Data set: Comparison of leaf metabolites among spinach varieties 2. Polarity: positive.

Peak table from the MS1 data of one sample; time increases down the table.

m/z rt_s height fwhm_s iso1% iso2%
460.689 3026 2.0e4 8 - -
345.518 3026 1.3e4 21 - -
552.827 3028 3.0e4 8 - -
394.880 3028 2.5e4 13 - -
425.253 3028 2.3e4 10 - -
921.366 3028 2.2e4 23 - -
368.554 3028 1.7e4 16 - -
236.184 3030 2.3e4 26 - -
394.888 3030 1.3e4 8 - -
789.710 3034 3.0e4 26 - -
552.807 3034 3.0e4 12 - -
425.243 3036 2.3e4 12 - -
368.545 3036 1.6e4 17 - -
541.282 3037 4.2e4 18 - -
732.563 3037 3.4e4 24 50 -
812.418 3037 2.1e4 50 - -
690.993 3040 4.4e4 10 - -
614.216 3040 4.1e4 10 - -
552.799 3040 3.4e4 7 - -
789.692 3040 2.9e4 12 - -
425.235 3040 2.3e4 17 - -
460.665 3040 2.1e4 18 - -
202.435 3040 1.8e4 12 - -
1216.564 3040 1.6e4 30 72 -
368.533 3040 1.4e4 10 - -
841.465 3042 2.5e4 21 36 -
502.539 3042 2.2e4 9 - -
460.663 3042 1.5e4 6 - -
1213.573 3043 3.7e4 16 91 -
303.646 3045 3.0e4 24 34 -
930.613 3045 2.1e4 24 - -
691.008 3046 4.2e4 12 - -
614.234 3046 4.1e4 10 - -
552.812 3046 3.4e4 7 - -
789.723 3046 3.1e4 21 - -
394.869 3046 3.0e4 13 - -
425.244 3046 2.5e4 6 - -
502.560 3046 2.5e4 6 - -
921.335 3046 2.5e4 7 - -
460.679 3046 2.2e4 7 - -
368.545 3046 1.9e4 12 - -
345.510 3046 1.4e4 20 - -
541.282 3052 4.1e4 30 - -
618.429 3052 3.5e4 11 - -
690.983 3052 3.0e4 13 - -
1269.735 3052 2.9e4 30 87 -
552.790 3052 2.6e4 24 - -
394.851 3052 2.5e4 14 - -
601.426 3052 2.4e4 8 - -
921.288 3052 2.1e4 14 - -
460.657 3052 1.8e4 15 - -
394.841 3052 1.8e4 14 - -
425.215 3052 1.5e4 11 - -
614.198 3054 3.2e4 8 - -
614.210 3054 2.8e4 15 - -
425.224 3054 2.2e4 20 - -
617.421 3054 2.1e4 12 - -
368.527 3054 1.9e4 6 - -
1215.559 3055 2.1e4 33 - -
394.845 3055 1.8e4 21 - -
502.524 3055 1.7e4 11 - -
425.219 3055 1.6e4 17 - -
789.692 3057 2.5e4 23 - -
552.812 3058 2.9e4 6 - -
460.681 3058 2.0e4 9 - -
930.614 3061 1.4e4 12 - -
690.986 3063 4.0e4 14 - -
904.599 3063 1.5e4 21 58 -
614.216 3064 4.2e4 12 - -
280.264 3064 3.9e4 12 23 -
552.795 3064 3.7e4 12 - -
394.857 3064 3.5e4 11 - -
425.231 3064 3.2e4 11 - -
789.702 3064 3.1e4 12 - -
460.668 3064 2.8e4 12 - -
502.543 3064 2.7e4 14 - -
368.534 3064 2.2e4 11 - -
381.036 3064 2.0e4 90 - -
812.418 3064 1.8e4 27 - -
345.502 3064 1.6e4 11 - -
614.200 3066 2.8e4 6 - -
690.972 3066 2.7e4 8 - -
552.784 3066 2.5e4 6 - -
502.532 3066 2.2e4 23 - -
368.524 3066 1.3e4 27 - -
690.994 3067 4.3e4 18 - -
921.312 3069 2.4e4 24 - -
1381.929 3069 2.4e4 20 - -
269.800 3069 1.6e4 54 - -
359.735 3069 1.5e4 30 - -
539.611 3069 1.4e4 52 - -
502.553 3070 2.6e4 38 - -
460.674 3070 2.2e4 33 - -
215.842 3070 1.5e4 128 - -
359.729 3070 1.4e4 21 - -
552.807 3072 3.3e4 16 - -
269.798 3072 1.3e4 22 - -
619.436 3075 2.9e4 10 44 -
618.429 3075 2.6e4 18 - -
845.588 3075 1.8e4 22 49 -
